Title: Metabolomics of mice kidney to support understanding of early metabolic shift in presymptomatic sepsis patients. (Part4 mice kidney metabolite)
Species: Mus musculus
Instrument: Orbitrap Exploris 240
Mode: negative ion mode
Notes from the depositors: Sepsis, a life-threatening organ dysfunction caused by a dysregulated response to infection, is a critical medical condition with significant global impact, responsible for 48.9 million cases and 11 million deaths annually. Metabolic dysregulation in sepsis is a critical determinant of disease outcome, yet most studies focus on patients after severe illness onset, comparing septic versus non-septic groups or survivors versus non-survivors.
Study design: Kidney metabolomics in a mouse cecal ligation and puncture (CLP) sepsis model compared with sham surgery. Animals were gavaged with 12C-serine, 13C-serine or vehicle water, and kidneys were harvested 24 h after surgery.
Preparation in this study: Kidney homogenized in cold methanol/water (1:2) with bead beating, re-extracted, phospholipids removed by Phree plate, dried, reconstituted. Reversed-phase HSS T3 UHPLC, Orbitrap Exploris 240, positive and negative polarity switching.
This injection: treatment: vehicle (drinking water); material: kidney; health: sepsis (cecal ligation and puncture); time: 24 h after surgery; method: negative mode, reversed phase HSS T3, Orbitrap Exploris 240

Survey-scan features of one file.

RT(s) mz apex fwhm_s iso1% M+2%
416 372.214 2.3e5 5 15 -
416 740.346 1.6e5 3 - -
416 461.089 1.5e5 3 - -
416 475.241 1.0e5 3 - -
416 447.246 9.6e4 6 - -
416 516.237 6.8e4 9 - -
417 358.198 3.8e5 3 19 51
417 762.383 3.6e5 3 39 -
417 344.219 3.3e5 6 - -
417 529.250 2.3e5 3 - -
417 451.233 1.6e5 3 - -
417 340.224 1.4e5 3 - -
417 361.150 1.4e5 3 - -
417 744.361 1.3e5 3 41 -
417 543.228 1.2e5 4 - -
417 527.320 1.1e5 4 - -
417 478.253 9.9e4 9 - -
417 458.212 9.7e4 3 - -
417 461.262 7.0e4 4 - -
417 430.209 6.8e4 3 - -
417 660.842 5.3e5 3 73 -
417 433.246 4.7e5 3 25 -
417 683.845 2.9e5 3 95 -
417 164.035 2.0e5 3 - -
417 547.239 1.8e5 3 - -
417 274.166 1.6e5 3 - -
417 406.198 1.3e5 3 - -
417 384.175 1.2e5 3 - -
417 469.223 1.1e5 3 - -
417 456.283 1.1e5 9 - -
417 332.162 1.0e5 6 - -
418 429.236 2.8e5 4 18 -
418 653.800 1.7e5 3 54 -
418 506.212 1.7e5 3 - -
418 565.323 1.2e5 3 - -
418 660.337 1.2e5 3 - -
418 475.258 1.1e5 3 - -
418 438.223 1.0e5 4 - -
418 748.847 8.4e4 4 109 -
418 622.346 7.2e4 3 - -
419 563.234 5.2e5 3 32 -
419 485.218 3.3e5 3 28 32
419 378.203 3.2e5 3 - -
419 471.202 2.5e5 5 32 28
419 495.246 2.3e5 3 - -
419 512.236 2.0e5 3 - -
419 362.208 1.9e5 3 - -
419 498.221 1.7e5 3 - -
419 637.284 1.3e5 3 - -
419 508.222 1.3e5 3 - -
419 769.404 1.1e5 3 71 -
419 545.229 1.0e5 3 - -
419 391.198 9.5e4 3 - -
419 494.208 9.3e4 4 - -
419 691.440 7.3e4 4 - -
419 492.196 7.1e4 3 - -
419 549.218 3.9e5 3 28 -
419 245.096 3.7e5 3 - -
419 435.225 3.5e5 3 22 -
419 364.188 2.5e5 3 22 -
419 276.091 2.4e5 3 - -
419 236.093 1.9e5 3 - -
419 867.457 1.7e5 3 - -
419 577.267 1.6e5 3 - -
419 481.230 1.4e5 3 38 -
419 242.140 1.4e5 3 - -
419 503.309 1.1e5 5 37 -
419 792.489 1.1e5 3 - -
419 778.470 9.9e4 3 - -
420 498.330 2.9e5 3 29 -
420 608.330 1.2e5 3 - -
420 584.236 1.2e5 3 - -
420 442.164 9.5e4 3 - -
420 65.154 9.3e4 3 - -
420 441.157 7.2e4 3 - -
420 261.994 6.8e4 3 - -
420 405.235 3.9e5 3 37 8
420 334.177 3.1e5 3 - -
420 350.151 2.7e5 3 - -
420 74.025 2.5e5 3 - -
420 401.221 2.0e5 3 - -
420 752.335 1.5e5 3 83 -
420 240.085 1.5e5 3 - -
420 317.020 1.4e5 3 - -
420 127.076 1.3e5 5 - -
420 399.261 1.2e5 5 - -
420 889.467 1.2e5 3 - -
420 410.227 1.1e5 3 - -
420 872.956 1.1e5 3 96 -
420 272.023 1.0e5 4 - -
420 199.043 9.8e4 3 - -
420 558.217 9.4e4 5 - -
420 726.404 8.9e4 3 - -
420 827.945 8.5e4 3 120 -
420 255.020 7.5e4 4 - -
420 478.215 7.0e4 4 - -
420 507.220 6.7e4 4 - -
421 244.985 2.5e5 4 - -
421 644.345 2.0e5 3 - -
421 562.292 1.5e5 2 - -
421 180.989 1.3e5 4 - -
421 429.272 1.2e5 3 - -
421 448.170 1.2e5 3 - -
421 583.310 1.2e5 4 - -
421 112.988 7.9e4 5 - -
421 111.082 7.5e4 2 - -
422 389.186 4.6e5 3 - -
422 443.288 4.2e5 3 25 -
422 452.182 3.8e5 3 - -
422 770.367 1.8e5 3 77 -
422 435.192 1.6e5 3 - -
422 229.108 1.4e5 3 - -
422 557.281 1.2e5 3 - -
422 595.347 1.1e5 3 - -
422 519.207 1.1e5 3 - -
422 441.191 8.2e4 2 - -
422 373.188 7.6e4 5 - -
422 666.303 2.4e5 3 - -
422 408.214 2.2e5 3 - -
422 676.332 2.0e5 3 - -
422 362.208 1.9e5 3 - -
422 398.185 1.5e5 3 - -
422 476.201 1.3e5 3 - -
422 439.293 1.2e5 5 33 -
422 693.322 1.1e5 3 - -
422 303.102 1.0e5 3 - -
422 630.326 8.5e4 3 - -
422 668.300 7.9e4 3 - -
422 661.309 7.3e4 3 - -
422 228.124 6.8e4 2 - -
423 374.212 4.3e5 3 15 -
423 488.205 1.5e5 3 - -
423 559.242 8.4e4 3 - -
424 822.405 3.8e5 3 49 -
424 217.108 3.3e5 3 - -
424 812.376 2.9e5 3 44 33
424 890.392 2.1e5 3 48 -
424 839.395 1.8e5 3 - -
424 479.201 1.5e5 3 - -
424 335.171 1.3e5 3 - -
424 835.383 1.0e5 3 - -
424 157.087 9.1e4 5 - -
424 376.224 2.4e5 5 20 -
424 463.220 1.5e5 3 - -
424 392.183 1.2e5 4 - -
424 490.268 9.9e4 3 - -
424 808.376 8.6e4 3 - -
424 514.325 7.3e4 3 - -
424 497.335 7.1e4 3 - -
425 755.395 1.8e5 3 - -
425 405.214 1.6e5 3 - -
425 584.292 9.2e4 3 31 -
425 364.187 8.9e4 3 - -
425 182.989 7.6e4 7 - -
426 363.166 5.1e5 3 18 -
426 836.410 2.6e5 3 100 -
426 555.301 2.3e5 3 34 -
426 477.159 1.5e5 3 - -
426 852.378 1.5e5 3 96 -
426 368.162 1.4e5 3 - -
426 91.714 1.3e5 3 - -
426 470.298 1.2e5 5 - -
426 230.986 1.2e5 3 - -
426 255.087 9.4e4 3 - -
426 516.305 9.2e4 4 - -
426 518.335 8.9e4 5 - -
426 754.407 8.4e4 4 93 -
426 348.193 8.2e4 3 - -
426 506.275 8.1e4 3 - -
426 504.304 7.9e4 3 - -
426 417.214 7.0e4 5 - -
426 561.254 5.1e5 3 26 -
426 356.255 4.6e5 8 - -
426 493.267 4.3e5 3 29 -
426 483.238 3.8e5 3 26 33
426 227.093 3.5e5 3 9 -
426 144.045 3.3e5 3 - -
426 447.262 3.0e5 3 21 -
426 510.257 2.5e5 3 29 -
426 378.203 2.3e5 3 - -
426 818.938 9.3e4 3 74 -
426 506.245 8.9e4 3 48 -
426 406.199 8.0e4 3 - -
426 412.187 6.9e4 2 - -
427 184.098 4.0e5 3 - -
427 261.134 3.5e5 3 11 -
427 574.346 2.6e5 3 - -
427 796.909 1.7e5 3 31 -
427 197.082 1.4e5 3 - -
427 214.109 1.4e5 3 - -
427 776.893 1.0e5 3 - -
427 533.232 8.8e4 2 - -
427 702.347 7.6e4 3 - -
427 611.249 7.5e4 3 52 -
427 530.320 7.4e4 3 - -
427 74.025 6.7e4 3 - -
428 564.317 1.8e5 3 26 -
428 642.334 1.7e5 3 - -
428 528.341 1.6e5 3 - -
428 497.255 1.3e5 4 - -
